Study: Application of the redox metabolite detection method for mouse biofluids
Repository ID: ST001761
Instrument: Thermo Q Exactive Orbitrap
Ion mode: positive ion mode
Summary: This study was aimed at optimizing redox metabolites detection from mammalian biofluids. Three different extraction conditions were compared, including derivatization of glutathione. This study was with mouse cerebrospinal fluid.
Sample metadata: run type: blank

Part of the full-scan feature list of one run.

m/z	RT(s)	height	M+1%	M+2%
114.091	5	8.5e5	-	-
70.065	11	2.6e4	-	-
682.595	11	2.4e4	-	-
131.107	13	2.5e4	-	-
74.096	16	4.4e7	-	-
130.159	16	1.7e6	-	-
193.170	16	2.5e4	-	-
322.258	18	3.1e4	-	-
332.005	18	2.7e4	-	-
489.361	18	2.4e4	-	-
148.060	19	2.9e4	-	-
473.343	19	2.4e4	-	-
221.074	21	2.8e4	-	-
130.159	22	1.7e6	-	-
177.112	22	2.5e4	-	-
74.096	24	3.0e7	-	-
319.284	25	3.0e4	-	-
422.383	25	2.9e4	-	-
556.440	25	2.7e4	-	-
378.357	25	2.6e4	-	-
853.800	28	2.9e4	-	-
114.091	30	7.3e5	-	-
74.060	30	3.1e4	-	-
577.413	30	2.9e4	-	-
224.185	30	2.7e4	-	-
535.264	31	2.4e4	-	-
173.119	33	2.7e4	-	-
449.293	33	2.6e4	-	-
333.299	34	2.4e4	-	-
74.096	36	2.5e7	-	-
797.739	36	3.5e4	-	-
738.658	36	2.7e4	-	-
539.163	37	2.6e4	-	-
811.755	40	3.4e4	-	-
616.477	40	3.0e4	-	-
154.086	40	3.0e4	-	-
384.253	40	2.9e4	-	-
574.493	40	2.6e4	-	-
685.615	40	2.6e4	-	-
496.420	40	2.5e4	-	-
74.104	40	2.4e4	-	-
130.159	42	2.1e6	-	-
126.091	42	2.5e4	-	-
306.300	45	2.8e4	-	-
404.235	45	2.4e4	-	-
142.086	49	2.8e4	-	-
839.786	49	2.6e4	-	-
198.001	49	2.5e4	-	-
332.005	49	2.5e4	-	-
96.044	49	2.5e4	-	-
284.294	49	2.4e4	-	-
410.186	51	2.4e4	-	-
244.190	52	3.4e4	-	-
229.086	52	3.2e4	-	-
215.164	52	2.5e4	-	-
74.096	54	2.1e7	-	-
863.786	54	3.0e4	-	-
337.143	54	2.5e4	-	-
760.218	54	2.4e4	-	-
444.308	55	2.6e4	-	-
74.096	57	1.9e7	-	-
769.708	57	3.1e4	-	-
203.183	57	2.9e4	-	-
853.800	57	2.7e4	-	-
118.065	57	2.4e4	-	-
332.999	58	2.4e4	-	-
145.122	60	2.4e4	-	-
422.337	61	2.7e4	-	-
87.044	63	2.5e4	-	-
890.813	64	2.9e4	-	-
872.767	66	2.7e4	-	-
74.096	67	1.5e7	-	-
278.268	67	3.0e4	-	-
224.185	67	2.9e4	-	-
535.264	67	2.7e4	-	-
130.159	69	2.7e6	-	-
114.091	69	6.6e5	-	-
892.828	69	3.0e4	-	-
185.153	69	2.8e4	-	-
482.272	69	2.8e4	-	-
378.357	69	2.7e4	-	-
654.565	69	2.6e4	-	-
229.199	69	2.5e4	-	-
126.091	69	2.4e4	-	-
168.138	70	3.7e4	-	-
682.596	70	3.1e4	-	-
358.201	70	3.1e4	-	-
489.359	70	2.6e4	-	-
74.096	72	1.3e7	-	-
860.766	72	2.7e4	-	-
370.431	73	2.4e4	-	-
74.096	76	1.6e7	-	-
158.190	78	2.8e4	-	-
235.180	78	2.4e4	-	-
74.096	79	1.1e7	-	-
449.293	79	2.7e4	-	-
280.162	79	2.5e4	-	-
74.096	84	1.1e7	-	-
866.811	84	2.4e4	-	-
657.584	87	3.3e4	-	-
533.386	87	3.3e4	-	-
251.070	87	3.0e4	-	-
339.311	91	6.1e4	-	-
835.756	91	2.6e4	-	-
337.143	91	2.5e4	-	-
334.338	91	2.4e4	-	-
275.258	93	2.7e4	-	-
74.096	96	1.2e7	-	-
130.159	96	1.6e6	-	-
880.825	96	3.4e4	-	-
155.047	96	2.5e4	-	-
432.237	99	3.6e4	-	-
332.005	99	2.6e4	-	-
355.284	100	3.3e4	-	-
188.129	100	2.4e4	-	-
252.159	102	2.6e4	-	-
130.159	104	1.2e6	-	-
114.091	104	5.7e5	-	-
196.126	105	2.4e4	-	-
74.096	108	9.7e6	-	-
776.230	108	3.7e4	-	-
777.230	108	3.4e4	-	-
850.248	108	3.0e4	81	-
898.781	108	2.6e4	-	-
539.163	108	2.5e4	-	-
628.194	110	4.7e4	58	-
702.212	110	4.1e4	-	-
554.175	110	4.0e4	-	-
371.101	111	7.3e4	-	-
322.258	111	2.4e4	-	-
684.201	113	6.8e4	-	-
223.063	113	5.4e4	-	-
304.899	113	2.6e4	-	-
227.200	113	2.6e4	-	-
611.183	114	8.2e4	-	-
297.082	114	4.0e4	-	-
760.218	114	3.3e4	-	-
444.307	114	2.5e4	-	-
832.238	114	2.4e4	-	-
685.202	116	5.2e4	70	-
238.199	119	3.8e4	-	-
556.441	119	3.2e4	-	-
839.785	119	2.4e4	-	-
114.091	122	5.9e5	-	-
291.252	122	3.3e4	-	-
145.122	122	2.7e4	-	-
169.086	122	2.6e4	-	-
130.159	123	1.1e6	-	-
102.128	123	6.1e5	-	-
168.138	123	2.7e4	-	-
210.170	123	2.5e4	-	-
126.091	123	2.5e4	-	-
74.096	125	8.4e6	-	-
825.771	125	3.7e4	-	-
172.141	125	2.8e4	-	-
629.553	125	2.8e4	-	-
163.112	125	2.4e4	-	-
74.099	126	7.3e4	-	-
835.756	126	3.0e4	-	-
333.299	126	3.0e4	-	-
251.070	128	2.5e4	-	-
235.154	128	2.4e4	-	-
362.210	128	2.4e4	-	-
336.105	128	2.4e4	-	-
74.096	129	7.3e6	-	-
130.159	129	1.0e6	-	-
759.220	129	3.1e4	-	-
811.755	129	2.9e4	-	-
102.128	131	5.5e5	-	-
275.258	131	2.9e4	-	-
237.196	132	2.0e5	-	-
284.294	132	2.6e4	-	-
188.129	132	2.5e4	-	-
405.299	132	2.4e4	-	-
907.847	134	2.8e4	-	-
372.319	135	2.5e4	-	-
158.190	137	2.7e4	-	-
199.217	137	2.4e4	-	-
98.984	138	4.3e4	-	-
338.341	138	2.5e4	-	-
121.101	138	2.4e4	-	-
319.284	138	2.4e4	-	-
99.055	140	2.8e4	-	-
137.096	141	2.4e4	-	-
577.413	143	3.3e4	-	-
198.112	143	3.3e4	-	-
109.101	143	2.9e4	-	-
239.148	147	1.2e5	-	-
256.175	147	3.7e4	-	-
654.565	147	2.9e4	-	-
665.465	147	2.5e4	-	-
657.584	147	2.4e4	-	-
239.139	149	3.2e5	14	14
285.200	149	3.4e4	-	-
261.121	149	2.8e4	-	-
224.185	149	2.6e4	-	-
196.126	149	2.4e4	-	-
211.180	150	1.3e5	-	-
708.486	150	4.5e4	-	-
358.201	150	2.5e4	-	-
172.181	150	2.5e4	-	-
167.154	150	2.5e4	-	-
278.247	150	2.4e4	-	-
74.096	152	6.9e6	5	-
202.922	153	2.4e4	-	-
102.128	155	4.6e5	-	-
274.910	155	2.7e4	-	-
130.159	162	1.0e6	-	-
173.119	162	3.2e4	-	-
74.096	164	6.3e6	-	-
933.864	165	2.7e4	-	-
102.128	167	4.4e5	-	-
797.739	167	2.4e4	-	-
279.180	167	2.4e4	-	-
337.143	168	2.4e4	-	-
370.431	170	2.4e4	-	-
863.785	174	2.7e4	-	-
452.394	176	2.6e4	-	-
933.862	176	2.5e4	-	-
851.787	177	5.3e4	-	-
210.170	177	3.0e4	-	-
792.705	177	3.0e4	-	-
217.107	179	2.7e4	-	-
239.128	179	2.4e4	-	-
130.159	180	1.1e6	-	-
75.100	180	2.6e5	-	-
369.351	180	2.8e4	-	-
102.128	182	4.3e5	-	-
99.055	182	2.5e4	-	-
74.096	185	4.9e6	-	-
256.175	185	2.4e4	-	-
102.128	188	3.7e5	-	-
490.400	188	2.4e4	-	-
752.513	188	2.4e4	-	-
336.105	190	2.4e4	-	-
130.159	193	9.3e5	-	-
79.021	193	2.4e4	-	-
400.253	194	3.7e4	-	-
223.096	196	2.4e4	-	-
74.096	197	5.1e6	-	-
114.091	197	5.6e5	-	-
128.953	197	4.1e5	-	-
378.357	197	2.9e4	-	-
249.206	197	2.8e4	-	-
214.253	197	2.8e4	-	-
252.159	197	2.6e4	-	-
193.159	197	2.4e4	-	-
181.122	199	3.0e4	-	-
846.751	199	2.9e4	-	-
821.740	199	2.8e4	-	-
229.086	200	2.4e4	-	-
221.138	202	2.4e4	-	-
417.039	203	2.6e4	-	-
333.299	203	2.4e4	-	-
795.724	205	2.8e4	-	-
158.118	206	2.6e4	-	-
171.185	208	4.1e4	-	-
929.833	209	2.4e4	-	-
102.128	212	3.3e5	-	-
224.185	212	2.4e4	-	-
74.096	214	4.5e6	-	-
188.129	217	3.1e4	-	-
74.096	220	4.0e6	-	-
338.341	220	2.8e4	-	-
835.756	220	2.7e4	-	-
405.299	220	2.6e4	-	-
99.055	220	2.6e4	-	-
933.862	220	2.4e4	-	-
114.091	223	5.1e5	-	-
137.025	226	2.5e4	-	-
117.139	227	2.4e4	-	-
404.235	229	3.2e4	-	-
865.801	229	2.4e4	69	-
839.784	229	2.4e4	-	-
239.128	229	2.4e4	-	-
99.055	230	2.5e4	-	-
806.721	230	2.4e4	-	-
138.055	232	2.9e4	-	-
172.141	232	2.6e4	-	-
314.146	232	2.5e4	-	-
144.175	232	2.5e4	-	-
114.091	235	5.3e5	-	-
809.740	236	2.6e4	-	-
782.720	236	2.4e4	-	-
74.096	239	3.4e6	-	-
130.159	239	9.3e5	-	-
278.268	239	3.2e4	-	-
200.201	239	2.7e4	-	-
452.394	239	2.4e4	-	-
74.096	242	3.5e6	-	-
284.294	244	2.7e4	-	-
797.739	244	2.4e4	-	-
341.397	245	2.7e4	-	-
183.138	245	2.4e4	-	-
215.164	245	2.4e4	-	-
191.128	250	2.8e4	-	-
139.018	251	4.5e4	-	-
128.071	251	2.4e4	-	-
140.107	254	2.4e4	-	-
229.086	256	3.3e4	-	-
74.098	256	2.5e4	-	-
130.159	257	9.5e5	-	-
372.318	257	2.4e4	-	-
74.096	259	3.5e6	5	-
654.565	259	2.5e4	-	-
210.170	259	2.4e4	-	-
252.159	260	2.9e4	-	-
170.117	260	2.8e4	-	-
249.206	263	2.5e4	-	-
284.331	266	2.5e4	-	-
337.143	266	2.5e4	-	-
382.876	266	2.4e4	-	-
74.096	268	2.6e6	-	-
157.170	268	1.5e5	-	-
332.005	268	2.9e4	-	-
141.139	269	2.6e4	-	-
118.068	271	3.0e4	-	-
336.105	271	2.6e4	-	-
196.126	271	2.4e4	-	-
114.091	272	5.3e5	-	-
621.438	272	3.2e4	-	-
556.440	272	2.9e4	-	-
577.413	272	2.7e4	-	-
400.887	272	2.5e4	-	-
364.136	274	3.1e4	-	-
214.253	274	2.6e4	-	-
654.565	274	2.4e4	-	-
177.112	274	2.4e4	-	-
128.953	276	3.6e5	-	-
333.299	276	2.4e4	-	-
241.154	277	3.5e4	-	-
98.984	279	4.0e4	-	-
370.431	280	2.7e4	-	-
109.101	282	2.9e4	-	-
354.123	283	2.8e4	-	-
319.284	283	2.6e4	-	-
244.190	285	3.5e4	-	-
74.096	288	2.3e6	-	-
193.122	289	3.0e4	-	-
179.128	291	2.4e4	-	-
74.096	292	2.8e6	-	-
203.143	292	2.8e4	-	-
242.222	295	4.2e4	-	-
140.118	298	3.2e4	-	-
177.112	300	2.4e4	-	-
98.984	304	4.1e4	-	-
306.300	304	2.5e4	-	-
74.096	307	2.5e6	-	-
289.273	307	3.6e4	-	-
533.387	307	2.8e4	-	-
139.018	309	5.7e4	-	-
278.247	309	2.4e4	-	-
123.080	310	2.6e4	-	-
181.122	315	2.8e4	-	-
143.154	319	5.7e4	-	-
235.154	321	2.6e4	-	-
621.438	324	2.4e4	-	-
98.984	325	4.2e4	-	-
239.128	330	3.2e4	-	-
400.305	331	3.0e4	-	-
130.159	333	9.0e5	-	-
128.953	334	4.3e5	-	-
251.070	342	2.4e4	-	-
550.217	343	2.4e4	-	-
128.953	345	4.9e5	-	-
142.086	346	2.7e4	-	-
194.154	348	2.6e4	-	-
139.018	349	6.0e4	-	-
415.042	349	4.0e4	-	-
124.039	351	2.8e4	-	-
130.159	354	9.2e5	-	-
464.143	354	3.2e4	-	-
195.138	354	2.7e4	-	-
364.341	354	2.4e4	-	-
686.199	360	2.5e4	-	-
144.175	361	2.5e4	-	-
98.984	369	4.0e4	-	-
130.159	371	9.5e5	-	-
128.953	371	5.9e5	-	-
614.482	371	3.2e4	-	-
621.439	371	3.2e4	-	-
488.300	371	2.8e4	-	-
833.239	372	2.4e4	-	-
139.018	375	7.1e4	-	-
163.112	375	2.7e4	-	-
98.984	377	4.0e4	-	-
128.953	381	5.4e5	-	-
98.984	387	3.5e4	-	-
129.139	389	3.0e4	-	-
229.086	389	2.4e4	-	-
139.018	390	6.6e4	-	-
236.113	390	2.8e4	-	-
114.091	392	5.4e5	-	-
215.164	392	2.4e4	-	-
139.018	396	7.3e4	-	-
179.128	401	2.4e4	-	-
128.953	402	5.8e5	-	-
252.123	404	3.0e4	-	-
312.362	405	3.0e4	-	-
193.002	405	2.5e4	-	-
